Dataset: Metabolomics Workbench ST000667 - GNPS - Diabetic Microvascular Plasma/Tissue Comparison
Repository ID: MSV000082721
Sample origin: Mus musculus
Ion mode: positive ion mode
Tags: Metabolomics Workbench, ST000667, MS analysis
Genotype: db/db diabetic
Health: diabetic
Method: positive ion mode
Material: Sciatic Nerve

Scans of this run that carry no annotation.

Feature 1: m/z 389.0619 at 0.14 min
116.9682 <338> / 134.9784 <58> / 152.9880 <28> / 195.0354 <1000> / 371.0531 <189> / 389.0656 <96>

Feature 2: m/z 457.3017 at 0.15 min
59.0627 <312> / 216.9462 <229> / 232.9778 <211> / 252.9077 <261> / 256.9626 <728> / 274.9771 <230> / 276.9454 <468> / 293.0035 <274> / 314.9943 <484> / 316.9799 <216> / 354.9769 <457> / 374.9480 <226> / 396.9868 <1000> / 438.9468 <218>

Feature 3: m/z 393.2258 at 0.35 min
71.0345 <71> / 88.0596 <113> / 90.0553 <42> / 149.0141 <98> / 177.0326 <510> / 179.0296 <1000> / 181.0272 <232> / 232.0295 <109> / 234.0248 <48> / 285.0293 <311> / 287.0272 <272> / 338.0330 <83> / 340.0254 <196> / 376.2365 <136>

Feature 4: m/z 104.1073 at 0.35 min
58.0643 <836> / 59.0737 <63> / 60.0801 <1000>

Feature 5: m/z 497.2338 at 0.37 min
136.9395 <900> / 218.9433 <503> / 234.9158 <401> / 300.9454 <242> / 316.9203 <1000> / 332.8936 <184> / 398.9215 <299> / 414.8969 <60> / 497.2335 <770>

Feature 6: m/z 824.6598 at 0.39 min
112.8948 <484> / 234.9159 <566> / 268.8304 <525> / 292.8774 <1000> / 308.8522 <518> / 336.6884 <618> / 472.5779 <508> / 530.6465 <716> / 530.8331 <636> / 546.7925 <481> / 554.6835 <721> / 626.5084 <527> / 628.7906 <592> / 726.4792 <769>

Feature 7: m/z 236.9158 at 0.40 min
136.9328 <521> / 138.9313 <1000>

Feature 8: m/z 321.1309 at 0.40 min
112.8956 <102> / 114.8926 <69> / 136.9395 <23> / 138.9378 <146> / 140.9361 <48> / 188.8243 <13> / 220.9412 <72> / 222.9417 <48> / 222.9833 <41> / 236.9079 <19> / 238.9217 <13> / 244.7893 <45> / 246.7841 <49> / 321.1302 <1000>

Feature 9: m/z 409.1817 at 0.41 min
112.8957 <142> / 114.8930 <380> / 136.9397 <126> / 138.9378 <33> / 176.8793 <36> / 210.8739 <53> / 212.8693 <222> / 212.9701 <74> / 234.9155 <86> / 245.1158 <35> / 308.8508 <102> / 310.8471 <740> / 310.9480 <44> / 409.1814 <1000>

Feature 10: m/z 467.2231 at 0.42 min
112.8951 <141> / 114.8936 <92> / 138.9376 <40> / 270.8267 <96> / 286.8069 <61> / 292.8791 <82> / 294.8699 <116> / 302.9443 <66> / 308.8523 <62> / 310.8423 <46> / 368.8065 <54> / 368.8611 <82> / 368.9183 <62> / 467.2234 <1000>

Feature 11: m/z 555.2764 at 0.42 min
112.8951 <79> / 136.9410 <42> / 218.9419 <20> / 234.9231 <20> / 276.9035 <67> / 284.7942 <15> / 292.8713 <241> / 316.9261 <19> / 456.8831 <106> / 457.1239 <34> / 457.1606 <34> / 472.8543 <27> / 472.8688 <27> / 555.2762 <1000>

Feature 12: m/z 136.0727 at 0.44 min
65.0427 <55> / 136.0755 <1000>
